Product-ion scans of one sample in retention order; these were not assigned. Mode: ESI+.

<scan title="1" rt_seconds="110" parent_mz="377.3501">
<mzs>155.0886 157.1027 168.8032 171.1224 183.1018 185.1016 195.0957 196.0833 197.0804 251.1230 252.1432 253.1595 283.2577 291.2947 293.1621 342.0839 358.9854 361.4065</mzs>
<intensities>66 86 50 126 51 84 61 59 93 999 151 247 66 66 182 44 109 56</intensities>
</scan>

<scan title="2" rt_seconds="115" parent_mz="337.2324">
<mzs>115.0615 143.0465 144.0175 189.0568 190.0091 193.0825 202.9348 205.0889 206.1087 221.0677 222.0846 231.1066 249.0458 250.0511 267.0432 268.0851 280.0987 319.0637</mzs>
<intensities>36 236 32 752 86 35 26 999 157 140 29 320 275 69 837 78 23 33</intensities>
</scan>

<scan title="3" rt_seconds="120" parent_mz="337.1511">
<mzs>115.1548 143.0535 189.0279 190.0596 203.1254 205.0708 206.1119 221.1185 222.0831 231.0432 232.0978 249.0600 254.1806 267.0206 268.0385 317.9954 319.0412 331.0235</mzs>
<intensities>51 243 682 105 32 999 100 170 33 214 32 288 17 744 89 37 23 20</intensities>
</scan>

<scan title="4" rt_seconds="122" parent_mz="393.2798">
<mzs>143.0068 195.1281 209.0985 211.1098 212.0434 213.0175 251.1240 267.1372 268.1837 269.1866 283.2425 309.1485 335.1665 336.1687 351.1061 375.1273 376.1228 376.3227</mzs>
<intensities>51 70 76 58 61 73 168 301 999 493 61 114 188 67 61 57 172 170</intensities>
</scan>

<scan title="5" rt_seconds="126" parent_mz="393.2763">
<mzs>173.1431 209.1165 211.1909 247.9397 251.1345 264.9636 267.1305 268.1440 269.1696 270.1991 323.1800 331.9842 335.1605 335.3866 352.0649 371.1082 374.1180 376.2608</mzs>
<intensities>60 99 151 49 143 63 212 999 472 72 86 63 73 49 71 78 77 185</intensities>
</scan>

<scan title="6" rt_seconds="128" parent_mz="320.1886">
<mzs>189.9389 201.1035 204.9817 219.8694 231.0430 255.3031 256.0844 261.1697 278.1224 283.0842 284.1799 290.1035 291.0779 297.7444 301.0387 301.9812 303.0764 317.0842</mzs>
<intensities>97 117 99 80 142 106 100 96 90 358 106 999 157 89 549 88 167 75</intensities>
</scan>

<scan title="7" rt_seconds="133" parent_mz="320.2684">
<mzs>150.9967 162.0388 175.1151 190.0153 201.0322 215.0845 220.0529 246.9999 255.0842 266.8741 277.9426 283.0396 290.0977 291.1194 301.0718 302.0387 303.1658 303.9575</mzs>
<intensities>76 162 82 91 160 75 89 76 82 92 90 380 999 345 536 185 109 78</intensities>
</scan>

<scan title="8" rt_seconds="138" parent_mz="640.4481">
<mzs>196.1697 197.0336 214.1304 427.2386 432.1647 434.8344 528.2908 568.3499 569.3654 576.4263 579.1531 588.2407 603.0016 612.2058 615.7670 616.4286 622.8406 623.0133</mzs>
<intensities>999 360 427 145 140 142 142 188 161 146 289 147 156 171 274 149 155 304</intensities>
</scan>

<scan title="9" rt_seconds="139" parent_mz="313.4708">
<mzs>109.1175 123.1455 125.0680 128.0260 137.0600 151.0631 152.1461 184.1156 221.1153 239.1075 239.9847 257.2154 284.2093 284.8535 294.9991 295.9908 296.8312 302.8353</mzs>
<intensities>999 436 440 171 217 367 180 193 171 188 368 791 256 251 534 216 289 171</intensities>
</scan>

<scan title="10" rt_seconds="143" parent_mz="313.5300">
<mzs>109.0655 111.1248 124.9945 129.1284 151.1387 216.0142 219.9280 228.9593 239.0143 239.2656 242.9935 256.9095 278.2384 280.9621 284.1448 287.0298 293.9529 294.8864</mzs>
<intensities>858 445 314 279 276 268 371 427 599 389 438 311 309 334 319 635 309 999</intensities>
</scan>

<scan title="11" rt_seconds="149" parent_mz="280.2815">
<mzs>120.0688 144.1741 148.0998 149.1247 153.0908 180.0506 181.0603 182.0642 187.1588 189.1834 219.0752 230.0965 248.0970 249.0490 252.1217 261.1181 262.0607 263.0960</mzs>
<intensities>35 22 34 20 124 999 55 101 23 18 45 17 34 33 35 40 30 64</intensities>
</scan>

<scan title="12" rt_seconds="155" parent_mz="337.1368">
<mzs>115.1292 143.0327 189.0241 190.0350 193.0378 203.0879 205.0728 206.0843 221.0789 231.0463 231.9499 249.0446 250.0485 267.0513 268.0704 319.1143 320.0876 331.0296</mzs>
<intensities>43 293 819 169 41 57 900 162 145 266 34 297 64 999 129 63 30 38</intensities>
</scan>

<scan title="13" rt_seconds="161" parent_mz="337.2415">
<mzs>115.0658 143.0821 144.0596 189.0154 190.0162 203.0863 205.0941 206.0676 221.0997 222.1741 231.0794 232.0800 249.0703 250.1906 267.0809 268.0117 317.9729 319.1378</mzs>
<intensities>54 240 39 861 73 42 999 144 95 21 274 27 369 76 919 133 23 33</intensities>
</scan>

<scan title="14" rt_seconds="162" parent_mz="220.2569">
<mzs>108.0846 115.1147 135.9906 159.0831 161.1110 162.0740 163.1830 168.0216 172.9277 175.1461 177.9990 178.2138 193.2013 199.9578 201.0988 202.1321 203.1590 203.2542</mzs>
<intensities>33 36 46 11 704 61 66 18 38 58 39 59 25 11 95 999 61 12</intensities>
</scan>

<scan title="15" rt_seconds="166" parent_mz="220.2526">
<mzs>123.0527 133.1469 134.0532 135.1044 158.9990 161.1421 162.0276 175.0531 175.9276 177.9979 178.1496 189.9016 191.2290 201.0760 202.1080 202.9903 203.1933 209.0530</mzs>
<intensities>49 27 64 51 38 645 99 73 65 78 51 66 159 123 999 213 30 40</intensities>
</scan>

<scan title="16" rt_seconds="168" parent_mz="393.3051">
<mzs>155.0893 199.0943 201.1813 211.1341 237.1180 249.0677 251.1218 267.2053 268.1378 269.1294 279.0739 309.1296 335.0709 335.3120 352.2002 375.3206 376.3415 377.2082</mzs>
<intensities>46 69 68 79 55 58 91 201 999 428 43 75 102 95 58 67 247 61</intensities>
</scan>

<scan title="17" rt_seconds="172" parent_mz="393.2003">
<mzs>149.1240 199.0395 211.0558 235.0582 251.1370 265.1187 267.1304 268.1527 269.1905 283.2664 314.1803 329.0537 334.0664 335.1589 372.9592 374.1138 376.1582 376.3962</mzs>
<intensities>65 83 139 67 270 57 230 999 181 61 67 82 87 179 61 112 183 86</intensities>
</scan>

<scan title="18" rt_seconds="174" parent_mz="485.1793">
<mzs>238.1299 325.9923 326.8478 327.9385 353.9774 357.0211 358.0351 382.9691 384.1100 396.9626 410.2329 435.9743 440.0716 454.1159 454.9339 456.1662 465.9530 467.1223</mzs>
<intensities>93 188 80 149 282 329 402 136 83 106 95 108 83 999 92 400 115 179</intensities>
</scan>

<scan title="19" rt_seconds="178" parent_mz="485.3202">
<mzs>238.0877 291.9702 292.9626 325.9565 328.0579 353.9808 357.0438 358.0160 423.1013 438.0739 440.0290 440.9264 454.1082 455.2043 456.0768 465.9850 467.0850 468.0466</mzs>
<intensities>238 189 231 285 172 473 381 330 404 380 213 157 999 158 270 283 160 328</intensities>
</scan>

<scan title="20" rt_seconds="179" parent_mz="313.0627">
<mzs>120.1469 137.0895 148.1153 174.9359 202.2093 215.0763 232.0217 237.8720 249.0135 257.2687 258.1793 281.1182 283.9647 285.1911 293.1102 293.9136 295.0475 296.0534</mzs>
<intensities>344 814 303 303 315 781 280 522 279 489 344 580 285 863 999 803 882 410</intensities>
</scan>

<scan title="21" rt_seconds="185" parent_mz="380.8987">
<mzs>136.0571 248.0944 268.0758 293.9276 297.2717 309.2423 316.0408 332.2067 334.1174 336.0901 338.0795 339.9956 348.9927 361.0752 361.9231 363.2459 364.0126 366.0602</mzs>
<intensities>403 524 999 165 185 175 178 182 636 285 235 183 204 463 297 165 355 331</intensities>
</scan>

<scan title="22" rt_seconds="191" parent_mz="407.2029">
<mzs>190.9852 214.9626 246.1421 259.2097 272.0576 281.1154 290.9418 294.0035 315.3349 321.0359 332.0899 345.1149 373.2912 387.7149 388.0891 389.0486 389.8564 390.2154</mzs>
<intensities>420 922 338 504 480 381 339 339 435 438 383 876 411 409 415 999 436 480</intensities>
</scan>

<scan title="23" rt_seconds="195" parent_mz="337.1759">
<mzs>143.0517 144.0157 189.0378 190.0189 203.0559 205.1114 206.0633 221.0730 222.1621 231.0457 232.1345 249.0401 250.0187 267.0304 268.0711 318.1840 319.1522 320.1471</mzs>
<intensities>347 27 777 97 41 999 146 174 56 326 45 255 88 928 206 33 75 39</intensities>
</scan>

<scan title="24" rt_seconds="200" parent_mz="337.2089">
<mzs>115.0660 143.0579 189.0389 190.1253 203.1020 205.0831 206.0735 221.0948 231.0695 249.0423 267.0294 268.0281 273.9858 291.0261 303.3058 318.0679 319.1360 320.0617</mzs>
<intensities>81 307 827 78 78 999 164 112 243 360 704 197 37 52 38 43 81 36</intensities>
</scan>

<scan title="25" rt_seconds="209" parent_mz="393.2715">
<mzs>204.1069 216.0654 230.0679 251.1916 267.1700 268.1386 269.1436 300.0925 301.1153 333.1309 335.1028 335.3024 343.0202 361.0910 362.1324 374.0784 375.0748 376.0869</mzs>
<intensities>55 428 43 56 129 451 207 999 190 127 58 42 87 299 61 35 377 91</intensities>
</scan>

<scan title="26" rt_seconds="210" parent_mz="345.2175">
<mzs>169.0898 170.0585 313.0654 314.0708 327.0901 328.0709</mzs>
<intensities>138 18 999 151 105 24</intensities>
</scan>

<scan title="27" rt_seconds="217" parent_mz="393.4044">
<mzs>199.1462 209.0975 211.1182 227.1351 251.1981 267.1686 268.1458 269.1363 300.1007 329.0325 335.2671 349.2114 374.0728 374.9706 375.2177 376.2693 377.1003 380.0054</mzs>
<intensities>76 104 133 152 232 310 999 401 197 80 219 99 135 100 192 217 87 80</intensities>
</scan>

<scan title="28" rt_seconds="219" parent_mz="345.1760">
<mzs>130.1224 169.0201 214.0756 227.8927 233.9596 253.9594 268.1159 286.2769 290.9902 299.9038 301.0713 302.9796 313.0557 314.1486 317.9760 326.1762 327.1077 328.0550</mzs>
<intensities>94 156 94 99 72 71 71 67 61 63 102 88 999 264 121 65 386 167</intensities>
</scan>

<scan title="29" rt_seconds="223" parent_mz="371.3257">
<mzs>133.1184 177.1155 229.0712 236.0028 264.9512 283.2103 307.1383 313.0682 326.0861 327.1414 337.0757 347.8611 352.0536 352.9443 353.1142 354.0279 355.0455 357.0497</mzs>
<intensities>282 609 350 459 146 222 647 159 142 175 191 190 999 341 197 491 152 174</intensities>
</scan>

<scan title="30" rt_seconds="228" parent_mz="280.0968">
<mzs>138.0707 153.0246 159.0793 162.0797 178.0211 180.0343 182.0517 209.0868 218.9951 221.0213 230.0964 248.0348 249.1048 252.0682 260.0385 261.1357 262.1702 263.1463</mzs>
<intensities>82 88 44 46 47 999 94 45 88 65 44 63 58 53 51 123 57 103</intensities>
</scan>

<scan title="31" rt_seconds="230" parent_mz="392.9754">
<mzs>148.9883 211.1200 225.1604 241.1181 249.1265 251.1057 260.9879 267.1625 268.1729 269.1291 278.9659 280.0063 305.2177 335.1364 373.0639 374.0674 376.1079 383.8663</mzs>
<intensities>65 103 80 67 64 96 80 254 999 430 95 80 69 90 115 180 99 60</intensities>
</scan>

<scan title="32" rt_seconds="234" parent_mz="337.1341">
<mzs>115.1054 143.0377 189.0323 190.0672 205.0905 206.0822 221.0059 225.1135 231.0293 249.0794 250.0422 267.0811 268.0025 317.0246 318.1622 319.1178 320.0560 321.7498</mzs>
<intensities>51 317 716 39 999 93 158 69 217 243 38 751 69 43 50 58 89 39</intensities>
</scan>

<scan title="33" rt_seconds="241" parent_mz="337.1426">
<mzs>143.0796 189.0220 203.0726 205.0586 206.0757 216.1200 221.0775 222.0844 231.0413 232.1184 249.0564 250.0157 267.0413 267.9561 317.0555 318.1558 319.1449 320.1063</mzs>
<intensities>314 924 55 999 144 96 125 48 419 46 366 48 908 64 70 93 84 66</intensities>
</scan>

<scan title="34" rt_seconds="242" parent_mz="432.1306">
<mzs>184.0478 216.1101 235.9648 299.9878 310.0248 313.1196 321.0142 371.0898 375.0817 385.0727 387.1056 388.1093 403.1057 413.1289 414.0819 415.2104 416.1682 430.2664</mzs>
<intensities>144 200 102 252 92 88 89 146 95 160 85 82 91 274 380 999 195 129</intensities>
</scan>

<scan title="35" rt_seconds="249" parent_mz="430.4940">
<mzs>234.0996 249.1054 267.1686 310.1011 331.9745 338.1190 385.2303 394.1199 395.2004 398.2893 399.0858 400.1588 403.2061 410.9285 412.2370 413.0840 413.2938 415.1952</mzs>
<intensities>513 295 608 945 673 333 560 322 308 447 330 299 419 528 999 455 331 518</intensities>
</scan>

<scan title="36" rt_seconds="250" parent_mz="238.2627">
<mzs>118.0750 133.0059 146.1780 149.1533 165.8520 166.9970 178.0949 179.0951 191.0844 192.0746 193.0231 195.8280 206.0793 207.0850 210.1465 219.1154 220.0270 221.1679</mzs>
<intensities>311 72 67 73 133 139 59 65 194 182 69 61 999 132 63 501 107 230</intensities>
</scan>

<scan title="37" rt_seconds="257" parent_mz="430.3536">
<mzs>147.1033 216.1231 236.0277 255.7545 299.9695 310.0985 332.0376 367.0316 370.0226 384.0435 386.2273 395.2117 396.1973 411.1142 412.0476 413.1001 414.1729 428.2786</mzs>
<intensities>423 397 671 403 548 968 614 353 424 431 348 655 473 958 781 999 447 416</intensities>
</scan>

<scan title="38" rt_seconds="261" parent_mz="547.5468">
<mzs>177.1199 221.1297 265.0899 283.1426 309.1658 353.0607 371.2042 397.1167 415.1703 459.2335 460.2012 472.2321 485.0657 503.2057 504.1773 528.1389 528.9880 530.9250</mzs>
<intensities>911 576 351 429 402 227 272 323 270 999 266 492 238 749 241 344 261 219</intensities>
</scan>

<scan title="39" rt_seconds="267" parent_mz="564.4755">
<mzs>283.1370 322.2719 340.2419 416.0855 435.3171 453.2776 459.3421 501.1610 502.0108 503.2112 518.9830 544.8612 546.1327 546.7583 547.2221 548.2794 548.5227 549.1597</mzs>
<intensities>40 149 37 53 270 47 33 37 89 110 38 40 34 37 999 733 169 65</intensities>
</scan>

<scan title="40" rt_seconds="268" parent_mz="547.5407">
<mzs>177.1051 373.0383 411.7721 459.1759 472.3169 484.0887 486.0778 503.0080 504.3456 510.0709 512.1265 518.2478 528.0922 528.3231 529.2115 530.0410 531.2681 538.9766</mzs>
<intensities>492 542 288 267 278 999 660 352 365 427 475 267 992 460 911 572 658 391</intensities>
</scan>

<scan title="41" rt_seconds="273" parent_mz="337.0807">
<mzs>143.0583 144.0703 189.0350 193.1486 201.0501 205.1009 206.0827 221.1217 225.0714 231.0242 237.1226 249.0590 267.0501 301.1401 317.0779 318.1077 319.1201 320.0811</mzs>
<intensities>337 45 733 61 47 999 58 182 98 249 44 336 836 64 140 151 157 83</intensities>
</scan>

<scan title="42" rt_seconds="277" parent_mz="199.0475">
<mzs>100.1021 127.8976 137.1676 144.0525 151.9706 153.0992 156.0959 157.1661 158.8951 161.1781 166.0797 173.9280 179.0771 181.1736 182.0306</mzs>
<intensities>101 26 13 16 27 30 999 68 13 40 410 19 65 41 33</intensities>
</scan>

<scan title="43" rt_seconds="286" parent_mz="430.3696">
<mzs>157.1244 209.1085 252.1434 328.0189 331.9436 359.2566 371.0178 384.0927 386.0399 386.9774 394.2491 410.2494 411.1830 412.2866 413.2701 414.3076 415.2547 428.2766</mzs>
<intensities>111 55 68 53 104 64 57 65 163 51 120 88 115 999 329 81 56 174</intensities>
</scan>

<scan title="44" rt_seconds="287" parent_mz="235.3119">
<mzs>133.0171 147.1405 149.0178 157.1488 161.0709 162.0841 163.1656 173.2094 175.1609 177.1130 178.1397 189.1425 189.9379 199.1203 215.1491 216.1940 217.1526 218.1459</mzs>
<intensities>83 143 104 144 313 122 122 107 102 999 144 103 234 88 130 83 755 217</intensities>
</scan>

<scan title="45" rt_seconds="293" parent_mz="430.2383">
<mzs>157.1217 181.0924 195.0896 209.1332 221.1478 236.1217 251.2791 386.2386 394.3488 395.2316 398.2695 399.3024 410.2612 411.2496 412.2895 413.2878 414.3489 428.2693</mzs>
<intensities>33 35 27 64 54 35 26 26 79 42 230 40 73 77 296 139 71 999</intensities>
</scan>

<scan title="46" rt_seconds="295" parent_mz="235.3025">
<mzs>133.1216 143.0677 147.0298 149.0591 157.9609 158.1456 161.0019 175.1346 176.9856 189.1770 189.9572 193.1011 199.1015 215.9907 216.9365 217.1353 218.0938 219.0219</mzs>
<intensities>117 122 108 144 133 126 209 157 175 455 169 208 232 168 440 999 396 153</intensities>
</scan>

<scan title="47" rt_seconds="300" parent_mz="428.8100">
<mzs>121.0589 153.0726 165.1672 183.1736 199.0869 224.1070 225.2037 227.0937 250.2183 357.2423 384.2862 392.3642 410.2444 411.2522 411.4134 412.2333 413.2466 414.2558</mzs>
<intensities>58 71 80 70 56 90 61 69 103 56 88 94 999 266 65 382 815 316</intensities>
</scan>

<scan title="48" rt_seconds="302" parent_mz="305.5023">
<mzs>177.1298 194.9594 213.2418 229.1287 240.9494 241.1633 242.1456 242.9575 246.0400 247.1905 274.9361 276.0763 276.9380 280.7550 286.1135 287.0323 288.0097 289.0411</mzs>
<intensities>62 54 78 82 130 62 88 60 57 105 999 206 211 115 141 334 192 81</intensities>
</scan>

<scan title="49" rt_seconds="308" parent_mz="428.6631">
<mzs>126.0899 131.1362 166.1171 173.0923 175.0500 220.9412 309.0156 310.1064 314.0798 356.2499 394.2692 404.9099 409.2303 410.3047 411.1878 412.2632 413.2459 414.2545</mzs>
<intensities>72 116 79 72 72 87 113 112 71 73 83 73 255 743 353 711 999 106</intensities>
</scan>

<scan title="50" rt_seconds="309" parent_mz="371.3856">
<mzs>185.0377 203.0060 209.0668 209.9973 211.1045 227.1634 229.0071 235.9350 251.0373 254.0218 335.1287 336.1731 351.1299 351.9951 353.1392 353.3745 354.1507 355.1400</mzs>
<intensities>434 299 999 83 54 121 94 41 62 42 92 59 108 45 147 34 96 79</intensities>
</scan>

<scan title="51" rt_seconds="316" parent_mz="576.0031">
<mzs>209.0530 251.1304 278.1639 344.1183 396.2462 397.3136 414.3178 415.2944 416.2486 424.9016 477.6781 514.1815 557.0354 558.0499 558.3886 559.0881 559.2923 574.3423</mzs>
<intensities>25 25 32 31 43 26 999 287 91 28 35 33 53 112 45 37 43 172</intensities>
</scan>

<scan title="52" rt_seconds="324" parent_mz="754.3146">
<mzs>360.1743 455.1669 456.1923 513.9097 639.1650 645.9770 656.5147 690.2057 691.2458 692.0945 707.0645 734.1640 735.2974 735.9529 736.1002 736.3522 737.0398 743.4087</mzs>
<intensities>215 575 238 239 202 239 214 294 504 288 209 635 625 999 225 312 751 380</intensities>
</scan>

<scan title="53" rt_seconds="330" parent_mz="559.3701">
<mzs>273.0716 292.1138 399.1521 483.2767 489.2132 497.1813 499.2377 500.2315 501.2302 522.0777 524.2415 527.1155 527.3588 528.2006 540.1201 541.1666 542.2224 543.0963</mzs>
<intensities>40 39 42 44 44 50 626 182 999 63 39 119 42 79 63 227 89 47</intensities>
</scan>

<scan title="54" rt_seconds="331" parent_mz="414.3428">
<mzs>142.1125 143.1117 157.1582 159.1099 166.1966 171.1087 181.0826 185.1182 211.1472 213.1301 343.2416 344.3077 396.2848 397.2837 398.3020 399.2896 410.2279 412.2724</mzs>
<intensities>44 42 102 51 53 45 42 46 47 66 285 87 999 242 224 197 43 153</intensities>
</scan>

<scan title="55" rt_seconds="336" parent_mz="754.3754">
<mzs>682.9232 718.0085 718.9548 720.0276 734.1197 734.9971 735.9922 736.9599 737.9410</mzs>
<intensities>15 102 93 25 39 29 999 377 107</intensities>
</scan>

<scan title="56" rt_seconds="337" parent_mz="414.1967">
<mzs>135.1568 157.0527 162.1873 169.1779 213.1774 236.1181 251.0915 253.1903 300.1300 317.2722 343.2046 394.2615 395.2158 396.3549 397.1906 397.4545 398.2557 412.2925</mzs>
<intensities>97 98 104 107 122 60 71 125 116 105 129 144 141 596 275 100 112 999</intensities>
</scan>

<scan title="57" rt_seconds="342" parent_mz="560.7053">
<mzs>367.3918 380.2761 380.3853 381.3871 397.7720 398.3310 399.3101 400.3612</mzs>
<intensities>18 83 12 35 12 999 389 53</intensities>
</scan>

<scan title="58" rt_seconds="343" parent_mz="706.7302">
<mzs>380.3354 398.3383 399.3391 400.2631 560.3503 561.3237 562.4083 563.2696 704.3274</mzs>
<intensities>38 469 273 44 999 681 124 23 22</intensities>
</scan>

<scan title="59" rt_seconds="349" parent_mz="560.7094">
<mzs>253.1761 366.2746 367.2652 368.3633 380.3141 381.2685 397.2966 398.3318 399.3089 400.3622 413.1469 499.1204 499.3926 500.2059 502.2911 530.2104</mzs>
<intensities>11 30 11 17 70 33 11 999 339 66 11 13 13 10 16 13</intensities>
</scan>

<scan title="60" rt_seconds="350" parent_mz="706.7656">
<mzs>380.2837 398.3371 399.3423 503.1155 560.3100 560.6357 561.2995 562.2951 562.4889 676.4241</mzs>
<intensities>162 999 296 54 853 56 670 156 52 91</intensities>
</scan>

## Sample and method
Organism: Fungi
Instrument: amaZon X
Preparation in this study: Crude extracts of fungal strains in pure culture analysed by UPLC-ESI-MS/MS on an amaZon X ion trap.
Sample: setting: root endosphere isolate; method: UPLC-ESI-MS/MS, amaZon X; material: crude extract of pure fungal culture
Project: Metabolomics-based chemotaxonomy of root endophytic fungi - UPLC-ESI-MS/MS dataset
